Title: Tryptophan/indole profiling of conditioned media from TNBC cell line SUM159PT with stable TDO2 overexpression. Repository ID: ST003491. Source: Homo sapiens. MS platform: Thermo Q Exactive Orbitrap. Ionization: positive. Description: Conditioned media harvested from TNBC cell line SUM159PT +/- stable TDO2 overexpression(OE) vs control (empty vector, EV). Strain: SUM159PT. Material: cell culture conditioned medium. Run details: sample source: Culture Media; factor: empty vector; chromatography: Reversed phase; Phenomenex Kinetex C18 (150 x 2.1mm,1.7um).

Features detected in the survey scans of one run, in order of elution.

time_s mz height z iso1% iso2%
74 88.525 1.2e4 - - -
74 191.992 1.2e4 - - -
75 247.128 1.5e5 - - -
75 87.004 5.1e4 - - -
75 124.040 3.1e4 - - -
76 139.050 1.0e5 - - -
76 194.048 3.3e4 - - -
76 245.095 2.1e4 - - -
76 215.979 1.6e4 - - -
76 131.011 1.4e4 - - -
76 126.955 1.3e4 - - -
76 216.018 1.2e4 - - -
76 135.003 1.2e4 - - -
76 154.996 1.2e4 - - -
76 120.024 4.1e5 - - -
76 131.974 3.4e5 - - -
76 137.046 2.9e5 - - -
76 281.113 7.1e4 - - -
76 98.509 2.0e4 - - -
76 127.967 1.7e4 - - -
76 150.996 1.5e4 - - -
76 195.968 1.5e4 - - -
76 242.982 1.5e4 - - -
76 105.520 1.4e4 - - -
76 113.959 1.3e4 - - -
76 120.981 1.3e4 - - -
76 166.991 1.2e4 - - -
76 168.989 1.1e4 - - -
77 110.522 1.9e5 - - -
77 97.514 1.7e5 - - -
77 283.103 4.2e4 - - -
77 145.097 1.7e4 - - -
77 223.169 1.3e4 - - -
77 192.061 1.2e4 - - -
77 104.008 1.2e4 - - -
77 118.122 1.2e4 - - -
77 367.150 7.8e4 - - -
77 88.023 2.9e5 - - -
77 238.129 1.3e4 - - -
77 252.174 1.1e4 - - -
78 139.050 9.5e4 - - -
78 97.028 1.4e4 - - -
78 187.133 1.3e4 - - -
79 250.093 6.1e4 - - -
79 91.050 2.3e4 - - -
79 107.040 1.3e4 - - -
79 343.306 8.9e4 1 19 -
79 183.989 4.5e4 - - -
79 215.048 3.7e4 - - -
79 102.030 2.1e4 - - -
79 163.644 2.0e4 - - -
79 211.169 1.8e4 - - -
79 99.014 1.6e5 - - -
79 94.545 9.3e4 - - -
79 185.023 1.6e4 - - -
79 193.989 1.6e4 - - -
79 102.037 1.5e4 - - -
79 115.095 1.5e4 - - -
79 125.082 1.4e4 - - -
79 154.997 1.2e4 - - -
79 126.990 1.2e4 - - -
79 174.957 1.2e4 - - -
79 101.096 1.1e4 - - -
79 201.008 1.1e4 - - -
80 139.050 1.0e5 - - -
80 101.528 2.8e4 - - -
80 98.515 1.8e4 - - -
80 161.969 1.2e4 - - -
80 100.033 7.8e4 - - -
80 263.096 1.7e4 - - -
81 110.522 1.7e5 - - -
82 272.160 5.9e4 - - -
82 263.069 4.8e4 - - -
82 328.138 1.1e5 - - -
82 219.133 5.5e4 - - -
82 224.011 5.3e4 - - -
82 118.032 1.8e4 - - -
82 192.990 1.6e4 - - -
82 199.996 1.5e4 - - -
82 129.979 2.8e4 - - -
82 500.245 2.5e4 - - -
83 151.035 2.8e5 1 14 -
83 211.107 2.2e5 - - -
83 91.027 1.8e5 - - -
83 110.522 1.7e5 - - -
83 113.071 1.3e5 - - -
83 83.536 1.1e5 - - -
83 111.968 8.5e4 - - -
83 281.025 6.4e4 - - -
83 77.038 5.4e4 - - -
83 162.002 4.0e4 - - -
83 168.016 3.9e4 - - -
83 157.083 3.0e4 - - -
83 97.969 2.8e4 - - -
83 116.053 2.4e4 - - -
83 135.102 2.4e4 - - -
83 88.112 2.1e4 - - -
83 91.054 1.5e5 - - -
83 132.003 5.7e4 - - -
83 88.509 3.9e4 - - -
